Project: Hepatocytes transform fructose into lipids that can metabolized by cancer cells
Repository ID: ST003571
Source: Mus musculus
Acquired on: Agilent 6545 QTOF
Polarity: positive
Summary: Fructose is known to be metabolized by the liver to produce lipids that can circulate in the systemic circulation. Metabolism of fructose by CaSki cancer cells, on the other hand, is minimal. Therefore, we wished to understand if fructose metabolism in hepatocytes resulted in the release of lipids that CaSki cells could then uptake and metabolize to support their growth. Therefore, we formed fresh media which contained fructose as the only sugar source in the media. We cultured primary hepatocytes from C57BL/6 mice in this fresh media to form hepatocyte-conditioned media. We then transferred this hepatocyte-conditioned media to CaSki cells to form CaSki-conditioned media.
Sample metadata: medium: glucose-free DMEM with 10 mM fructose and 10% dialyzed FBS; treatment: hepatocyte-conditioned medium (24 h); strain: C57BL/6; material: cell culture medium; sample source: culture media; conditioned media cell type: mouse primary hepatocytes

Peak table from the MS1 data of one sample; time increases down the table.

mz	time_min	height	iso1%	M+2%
236.9	13.33	3.5e2	-	-
760.5	13.34	4.6e2	-	-
908.6	13.36	2.4e2	-	-
752.6	13.37	4.0e2	-	-
163.0	13.38	2.8e2	-	-
892.5	13.39	4.0e2	-	-
456.8	13.39	3.5e2	-	-
792.8	13.40	3.4e2	-	-
520.4	13.43	4.3e2	-	-
672.4	13.49	2.4e2	-	-
442.3	13.49	3.7e2	-	-
660.5	13.50	3.4e2	-	-
814.8	13.52	3.0e2	-	-
704.5	13.52	2.8e2	-	-
420.3	13.54	3.3e2	-	-
654.8	13.54	2.9e2	-	-
792.8	13.57	4.0e2	-	-
484.4	13.57	3.9e2	-	-
528.4	13.59	4.2e2	-	-
214.9	13.60	3.7e2	-	-
374.9	13.61	3.9e2	-	-
708.6	13.61	3.7e2	-	-
892.5	13.62	4.2e2	-	-
456.8	13.62	3.7e2	-	-
716.4	13.63	4.5e2	-	-
836.8	13.66	2.8e2	-	-
660.5	13.67	3.7e2	-	-
572.4	13.67	3.6e2	-	-
434.8	13.68	2.7e2	-	-
484.4	13.71	3.4e2	-	-
880.7	13.73	2.8e2	-	-
704.5	13.82	3.2e2	-	-
572.9	13.87	3.9e2	-	-
892.5	13.87	3.1e2	-	-
748.5	13.97	2.8e2	-	-
760.5	14.02	4.5e2	-	-
484.8	14.02	3.0e2	-	-
704.5	14.02	3.3e2	-	-
352.9	14.04	4.3e2	-	-
456.8	14.04	3.9e2	-	-
892.5	14.08	3.6e2	-	-
339.3	14.08	2.7e2	-	-
366.4	14.09	4.9e2	-	-
214.9	14.16	3.0e2	-	-
344.3	14.17	5.4e2	-	-
842.6	14.18	4.5e2	76	-
236.9	14.20	3.1e2	-	-
704.5	14.21	3.3e2	-	-
515.4	14.22	4.6e2	-	-
936.6	14.23	2.9e2	-	-
892.5	14.25	4.0e2	-	-
484.4	14.28	3.3e2	-	-
660.5	14.34	4.4e2	-	-
236.9	14.35	4.1e2	-	-
304.3	14.39	2.7e2	-	-
456.8	14.41	3.0e2	-	-
339.3	14.42	2.4e2	-	-
572.9	14.47	2.9e2	-	-
716.4	14.51	2.8e2	-	-
936.6	14.55	2.6e2	-	-
284.3	14.58	3.8e2	-	-
824.6	14.64	4.4e2	-	-
456.8	14.66	2.9e2	-	-
519.4	14.70	3.9e2	-	-
541.4	14.71	3.3e2	-	-
606.5	14.73	3.6e2	-	-
440.4	14.74	3.1e2	-	-
163.0	14.75	3.5e2	-	-
682.8	14.76	3.7e2	-	-
652.5	14.79	5.4e2	-	-
572.4	14.79	4.6e2	-	-
528.4	14.80	3.6e2	-	-
621.6	14.82	4.4e2	-	-
227.0	14.82	3.6e2	-	-
727.7	14.83	4.1e2	-	-
389.4	14.85	4.3e2	-	-
284.3	14.85	4.9e2	-	-
780.6	14.87	4.3e2	-	-
660.5	14.87	3.9e2	-	-
484.4	14.89	4.0e2	-	-
456.8	14.91	2.7e2	-	-
523.5	14.93	3.7e2	-	-
704.5	14.93	3.1e2	-	-
616.8	14.95	3.4e2	-	-
594.8	14.95	3.1e2	-	-
711.5	14.96	3.5e2	-	-
236.9	14.96	3.0e2	-	-
697.5	14.97	4.0e2	-	-
691.4	14.99	3.4e2	-	-
754.6	14.99	3.2e2	-	-
616.8	15.01	4.2e2	-	-
682.8	15.01	3.5e2	-	-
449.4	15.01	3.4e2	-	-
484.4	15.03	3.2e2	-	-
616.5	15.06	4.6e2	-	-
284.3	15.09	4.0e2	-	-
227.0	15.10	4.2e2	-	-
528.4	15.16	4.4e2	-	-
286.9	15.17	5.3e2	-	-
736.6	15.20	4.0e2	-	-
